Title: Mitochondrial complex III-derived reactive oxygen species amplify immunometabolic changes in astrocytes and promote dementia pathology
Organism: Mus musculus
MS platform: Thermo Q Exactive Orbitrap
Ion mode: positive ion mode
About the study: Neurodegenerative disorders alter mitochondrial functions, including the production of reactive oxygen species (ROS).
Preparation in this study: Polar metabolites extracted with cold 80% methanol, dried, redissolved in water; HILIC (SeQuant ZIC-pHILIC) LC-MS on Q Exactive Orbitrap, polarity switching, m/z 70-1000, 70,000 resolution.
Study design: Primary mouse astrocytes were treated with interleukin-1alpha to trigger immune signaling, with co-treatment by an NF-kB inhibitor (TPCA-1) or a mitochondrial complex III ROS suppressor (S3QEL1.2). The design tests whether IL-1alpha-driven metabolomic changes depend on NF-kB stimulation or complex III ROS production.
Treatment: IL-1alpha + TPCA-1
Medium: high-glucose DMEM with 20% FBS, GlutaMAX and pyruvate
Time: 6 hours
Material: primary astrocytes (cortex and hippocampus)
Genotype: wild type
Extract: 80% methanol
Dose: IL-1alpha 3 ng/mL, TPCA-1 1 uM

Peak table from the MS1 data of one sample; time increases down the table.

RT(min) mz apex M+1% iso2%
10.27 385.003 4.9e4 - -
10.27 246.181 4.8e4 - -
10.27 342.998 4.6e4 - -
10.29 262.997 2.0e5 - -
10.29 467.135 1.9e5 - -
10.29 320.057 1.8e5 - -
10.29 250.050 1.7e5 - -
10.29 214.049 1.6e5 - -
10.29 324.116 1.3e5 - -
10.29 367.120 1.3e5 - -
10.29 287.065 1.2e5 - -
10.29 241.129 1.1e5 - -
10.29 579.150 1.0e5 - -
10.29 207.078 8.6e4 - -
10.29 243.012 6.5e4 - -
10.29 172.096 6.0e4 - -
10.29 368.153 5.1e4 - -
10.29 113.071 4.9e4 - -
10.29 158.117 4.4e4 - -
10.29 144.102 4.3e4 - -
10.31 190.107 2.3e5 - -
10.31 366.030 2.3e5 - -
10.31 152.031 2.2e5 - -
10.31 230.186 1.9e5 - -
10.31 153.991 1.6e5 - -
10.31 469.076 9.7e4 - -
10.31 144.077 9.1e4 - -
10.31 762.591 7.4e4 - -
10.31 495.075 6.0e4 - -
10.31 758.567 5.8e4 - -
10.31 128.107 5.8e4 - -
10.31 246.108 4.9e4 - -
10.31 202.107 4.9e4 - -
10.31 149.023 4.3e4 - -
10.33 235.041 4.5e5 - -
10.33 349.117 4.3e5 13 -
10.33 312.116 4.2e5 - -
10.33 151.048 3.3e5 - -
10.33 184.180 3.0e5 - -
10.33 194.084 2.6e5 - -
10.33 382.037 2.6e5 - -
10.33 219.097 2.2e5 - -
10.33 278.065 2.1e5 - -
10.33 364.120 1.8e5 - -
10.33 308.090 1.6e5 - -
10.33 336.086 1.4e5 - -
10.33 265.084 1.2e5 - -
10.33 159.157 8.6e4 - -
10.33 126.066 5.5e4 - -
10.33 142.086 5.4e4 - -
10.33 140.070 4.8e4 - -
10.33 158.096 4.8e4 - -
10.33 172.152 4.5e4 - -
10.33 127.086 4.2e4 - -
10.35 213.098 3.5e5 - -
10.35 367.149 3.3e5 - -
10.35 307.025 2.9e5 - -
10.35 234.097 2.9e5 - -
10.35 239.138 2.6e5 - -
10.35 215.069 2.4e5 - -
10.35 366.132 2.3e5 - -
10.35 264.107 2.2e5 - -
10.35 117.066 2.1e5 - -
10.35 330.139 2.0e5 - -
10.35 251.123 2.0e5 - -
10.35 420.014 1.9e5 - -
10.35 211.012 1.8e5 - -
10.35 189.030 1.7e5 - -
10.35 278.992 1.5e5 - -
10.35 111.026 1.4e5 - -
10.35 732.552 1.4e5 - -
10.35 151.053 1.4e5 - -
10.35 298.037 1.3e5 - -
10.35 382.025 1.3e5 - -
10.35 273.018 1.2e5 - -
10.35 185.959 9.0e4 - -
10.35 186.076 3.9e4 - -
10.37 145.049 1.6e5 - -
10.37 127.039 1.3e5 - -
10.37 79.005 1.2e5 - -
10.37 386.145 1.1e5 - -
10.37 204.086 1.1e5 - -
10.37 127.021 9.8e4 - -
10.37 105.110 8.7e4 - -
10.39 196.006 4.4e5 - -
10.39 658.064 4.3e5 - -
10.39 605.060 4.0e5 30 -
10.39 662.059 3.9e5 - -
10.39 79.228 3.8e5 - -
10.39 79.006 3.1e5 - -
10.39 718.057 3.0e5 - -
10.39 344.040 2.9e5 - -
10.39 96.044 2.8e5 - -
10.39 79.450 2.8e5 - -
10.39 609.054 2.4e5 - -
10.39 556.052 2.1e5 - -
10.39 603.063 2.0e5 - -
10.39 445.053 1.9e5 - -
10.39 418.552 1.7e5 - -
10.39 452.044 1.7e5 - -
10.39 505.047 1.6e5 - -
10.39 79.227 1.5e5 - -
10.39 79.672 1.5e5 - -
10.39 720.054 1.5e5 - -
10.39 78.784 1.4e5 - -
10.39 337.050 1.3e5 - -
10.39 384.088 1.3e5 - -
10.39 871.075 1.2e5 - -
10.39 79.449 1.2e5 - -
10.39 138.055 1.2e5 - -
10.39 420.001 7.8e4 - -
10.39 102.091 6.6e4 - -
10.41 266.020 6.8e4 - -
10.43 660.062 4.6e5 - -
10.43 342.139 2.2e5 - -
10.45 387.035 4.6e5 38 -
10.45 127.021 2.9e5 - -
10.45 785.077 2.7e5 - -
10.45 872.075 2.5e5 - -
10.45 783.080 2.4e5 - -
10.45 874.072 2.4e5 88 -
10.45 388.033 2.3e5 - -
10.45 398.020 2.1e5 - -
10.45 128.026 2.0e5 - -
10.45 108.011 1.6e5 - -
10.45 781.083 1.5e5 - -
10.45 130.089 1.5e5 - -
10.45 312.546 1.4e5 - -
10.45 130.028 1.4e5 - -
10.47 376.050 2.8e5 - -
10.47 190.118 2.4e5 - -
10.47 85.028 1.8e5 - -
10.47 142.050 1.3e5 - -
10.47 127.058 5.4e4 - -
10.51 495.061 4.4e5 - -
10.51 175.118 3.9e5 - -
10.51 112.039 3.6e5 - -
10.51 664.056 3.2e5 - -
10.51 127.021 2.9e5 - -
10.51 626.079 2.8e5 - -
10.51 152.983 2.7e5 - -
10.51 656.068 2.7e5 - -
10.51 75.031 2.5e5 - -
10.51 74.023 2.1e5 - -
10.51 787.072 1.6e5 - -
10.51 84.041 1.0e5 - -
10.51 80.049 8.4e4 - -
10.51 819.072 6.3e4 - -
10.51 91.806 4.3e4 - -
10.52 555.054 4.1e5 - -
10.52 395.047 4.0e5 - -
10.52 283.049 3.9e5 - -
10.52 389.055 3.7e5 - -
10.52 523.048 3.7e5 - -
10.52 607.058 3.7e5 - -
10.52 550.061 3.4e5 - -
10.52 230.044 3.3e5 - -
10.52 185.032 3.2e5 - -
10.52 181.037 3.2e5 - -
10.52 314.032 3.0e5 - -
10.52 873.072 2.8e5 - -
10.52 85.052 2.7e5 - -
10.52 94.045 2.6e5 - -
10.52 253.032 1.5e5 - -
10.52 78.783 6.0e4 - -
10.54 124.039 3.3e5 - -
10.54 172.073 1.7e5 - -
10.56 147.060 4.3e5 - -
10.56 147.099 3.5e5 - -
10.58 130.040 3.3e5 - -
10.58 147.124 2.6e5 - -
10.58 86.060 2.5e5 - -
10.58 147.035 1.6e5 - -
10.58 147.118 1.5e5 - -
10.58 130.068 1.4e5 - -
10.58 154.980 1.4e5 - -
10.58 332.095 1.4e5 - -
10.58 152.031 1.3e5 - -
10.58 229.066 1.0e5 - -
10.58 133.105 7.1e4 - -
10.60 74.096 2.1e5 - -
10.60 246.976 5.8e4 - -
10.60 142.086 3.9e4 - -
10.60 89.060 3.9e4 - -
10.62 147.097 2.9e5 - -
10.62 201.015 2.4e5 - -
10.62 603.062 2.0e5 - -
10.62 86.096 1.9e5 - -
10.62 179.074 1.6e5 - -
10.62 418.192 1.5e5 - -
10.62 198.004 1.4e5 - -
10.62 211.012 1.3e5 - -
10.62 79.671 5.9e4 - -
10.62 418.552 4.9e4 - -
10.62 419.551 4.3e4 - -
10.64 551.060 4.7e5 - -
10.64 182.081 4.2e5 - -
10.64 259.113 3.7e5 - -
10.64 110.060 3.5e5 - -
10.64 342.138 3.1e5 - -
10.64 344.041 2.3e5 - -
10.64 875.070 1.9e5 72 -
10.64 397.044 1.3e5 - -
10.64 341.044 1.3e5 - -
10.64 153.065 1.2e5 - -
10.64 111.044 1.2e5 - -
10.64 294.118 1.0e5 - -
10.64 714.564 9.1e4 - -
10.64 192.065 4.7e4 - -
10.66 232.043 1.5e5 - -
10.66 289.040 1.5e5 - -
10.66 88.063 1.3e5 - -
10.66 152.070 9.4e4 - -
10.66 105.090 7.1e4 - -
10.66 111.091 6.7e4 - -
10.66 185.959 5.9e4 - -
10.66 135.055 4.7e4 - -
10.66 420.549 3.3e4 - -
10.68 87.044 1.6e5 - -
10.68 105.074 9.1e4 - -
10.68 713.565 8.3e4 - -
10.68 608.056 7.8e4 - -
10.68 333.085 6.7e4 - -
10.70 99.055 1.2e5 - -
10.70 611.051 3.2e4 - -
10.72 168.043 1.6e5 - -
10.72 184.030 1.3e5 - -
10.72 343.546 1.0e5 - -
10.72 200.962 9.6e4 - -
10.72 161.092 9.3e4 - -
10.74 233.113 2.5e5 - -
10.74 87.055 2.1e5 - -
10.74 708.077 1.4e5 - -
10.74 157.060 1.1e5 - -
10.74 452.044 9.6e4 - -
10.74 384.548 8.1e4 - -
10.74 168.076 7.4e4 - -
10.74 258.117 7.3e4 - -
10.74 134.058 5.9e4 - -
10.74 718.023 5.8e4 - -
10.76 119.089 4.3e5 - -
10.76 150.058 2.6e5 - -
10.76 302.070 2.6e5 - -
10.76 116.034 2.1e5 - -
10.76 542.067 1.9e5 - -
10.76 148.096 1.2e5 - -
10.76 288.118 1.0e5 - -
10.76 198.965 1.0e5 - -
10.76 147.030 8.4e4 - -
10.76 149.077 7.8e4 - -
10.76 259.190 7.2e4 - -
10.76 141.006 5.9e4 - -
10.78 360.149 4.7e5 - -
10.78 675.100 2.4e5 69 -
10.78 234.097 8.0e4 - -
10.78 323.181 7.0e4 - -
10.78 230.139 6.4e4 - -
10.78 73.788 6.3e4 - -
10.78 546.026 5.6e4 - -
10.80 146.045 3.4e5 - -
10.80 199.056 3.2e5 - -
10.80 210.087 3.0e5 - -
10.80 288.105 2.6e5 - -
10.80 73.789 1.6e5 - -
10.80 180.061 1.6e5 - -
10.80 201.054 1.2e5 - -
10.80 145.061 1.1e5 - -
10.80 97.076 7.5e4 - -
10.80 134.081 5.9e4 - -
10.82 121.069 4.4e5 7 -
10.82 239.138 4.3e5 13 -
10.82 155.042 4.0e5 - -
10.82 320.090 3.3e5 - -
10.82 182.032 2.3e5 - -
10.82 323.144 1.9e5 - -
10.82 214.067 1.8e5 - -
10.82 325.112 1.4e5 - -
10.82 265.069 1.3e5 - -
10.82 122.027 1.3e5 - -
10.82 80.948 1.3e5 - -
10.82 161.128 1.2e5 - -
10.82 219.047 1.0e5 - -
10.82 120.081 1.0e5 - -
10.82 203.052 8.4e4 - -
10.82 119.058 7.8e4 - -
10.82 181.028 3.7e4 - -
10.84 451.074 3.9e5 38 -
10.84 204.134 2.8e5 - -
10.84 320.036 2.7e5 - -
10.84 228.110 2.4e5 - -
10.84 413.102 2.3e5 - -
10.84 390.049 2.3e5 - -
10.84 184.180 1.9e5 - -
10.84 220.063 1.4e5 - -
10.84 77.036 1.3e5 - -
10.84 313.063 1.3e5 - -
10.84 558.602 1.2e5 - -
10.84 298.053 1.1e5 - -
10.84 270.147 1.1e5 - -
10.84 294.040 1.0e5 - -
10.84 217.060 1.0e5 - -
10.84 350.101 1.0e5 - -
10.84 362.131 9.1e4 - -
10.84 165.113 8.7e4 - -
10.84 345.126 8.7e4 - -
10.84 462.059 8.5e4 - -
10.84 77.281 7.2e4 - -
10.84 361.153 7.1e4 - -
10.84 169.133 6.9e4 - -
10.84 172.116 6.6e4 - -
10.84 244.118 3.7e4 - -
10.86 273.107 1.8e5 - -
10.86 246.156 1.7e5 - -
10.86 189.087 1.7e5 - -
10.86 289.048 1.6e5 - -
10.86 244.077 1.6e5 - -
10.86 901.151 1.5e5 - -
10.86 432.122 1.5e5 - -
10.86 276.000 1.3e5 - -
10.86 879.170 1.2e5 - -
10.86 143.081 8.6e4 - -
10.88 195.003 3.9e5 - -
10.88 453.087 1.7e5 - -
10.88 173.021 1.5e5 - -
10.88 704.576 1.2e5 - -
10.88 440.174 1.1e5 - -
10.88 216.072 1.0e5 - -
10.88 706.537 5.9e4 - -
10.88 213.093 4.5e4 - -
10.90 106.044 1.1e5 - -
10.90 296.070 8.2e4 - -
10.90 185.091 7.8e4 - -
10.90 441.051 7.7e4 - -
10.90 163.053 5.1e4 - -
10.90 112.050 4.7e4 - -
10.92 156.082 1.8e5 - -
10.92 473.118 8.3e4 - -
10.92 814.685 7.6e4 - -
10.92 338.155 5.8e4 - -
10.92 138.091 3.5e4 - -
10.94 338.103 4.5e5 - -
10.94 306.061 4.3e5 - -
10.94 185.032 3.8e5 - -
10.94 343.074 3.7e5 - -
10.94 448.116 3.3e5 - -
10.94 261.144 2.1e5 - -
10.94 244.092 2.0e5 - -
10.94 475.083 2.0e5 - -
10.94 188.040 1.8e5 - -
10.94 362.101 1.6e5 - -
10.94 286.075 1.6e5 - -
10.94 170.096 1.5e5 - -
10.94 470.099 1.5e5 - -
10.94 731.604 1.5e5 - -
10.94 385.128 1.5e5 - -
10.94 128.032 1.5e5 - -
10.94 142.948 1.4e5 - -
10.94 367.120 1.3e5 - -
10.94 191.040 1.3e5 - -
10.94 204.086 1.2e5 - -
10.94 263.073 1.2e5 - -
10.94 568.183 1.1e5 - -
10.94 668.155 1.1e5 - -
10.94 112.087 1.0e5 - -
10.94 241.154 9.6e4 - -
10.94 176.092 9.1e4 - -
10.94 272.171 8.7e4 - -
10.94 311.123 8.4e4 - -
10.94 322.034 4.0e4 - -
10.96 233.061 4.4e5 - -
10.96 157.074 4.3e5 - -
10.96 274.088 4.2e5 - -
10.96 113.071 4.1e5 - -
10.96 72.081 3.8e5 - -
10.96 234.076 3.6e5 - -
10.96 190.107 3.6e5 - -
10.96 170.092 3.3e5 18 -
10.96 105.042 3.1e5 - -
10.96 147.112 3.1e5 - -
10.96 177.100 3.0e5 - -
10.96 146.165 2.9e5 - -
10.96 294.061 2.9e5 - -
10.96 381.078 2.5e5 - -
10.96 255.043 2.4e5 - -
10.96 378.115 2.4e5 - -
10.96 788.613 2.2e5 48 -
10.96 218.150 2.1e5 - -
10.96 250.051 1.9e5 - -
10.96 184.027 1.9e5 - -
10.96 160.060 1.9e5 - -
10.96 360.085 1.8e5 - -
10.96 220.081 1.3e5 - -
10.96 151.047 1.3e5 - -
10.96 179.092 1.3e5 - -
10.96 448.165 1.2e5 - -
10.96 178.058 1.1e5 - -
10.96 133.097 1.1e5 - -
10.96 276.047 1.0e5 - -
10.96 139.050 9.2e4 - -
10.96 244.165 8.9e4 - -
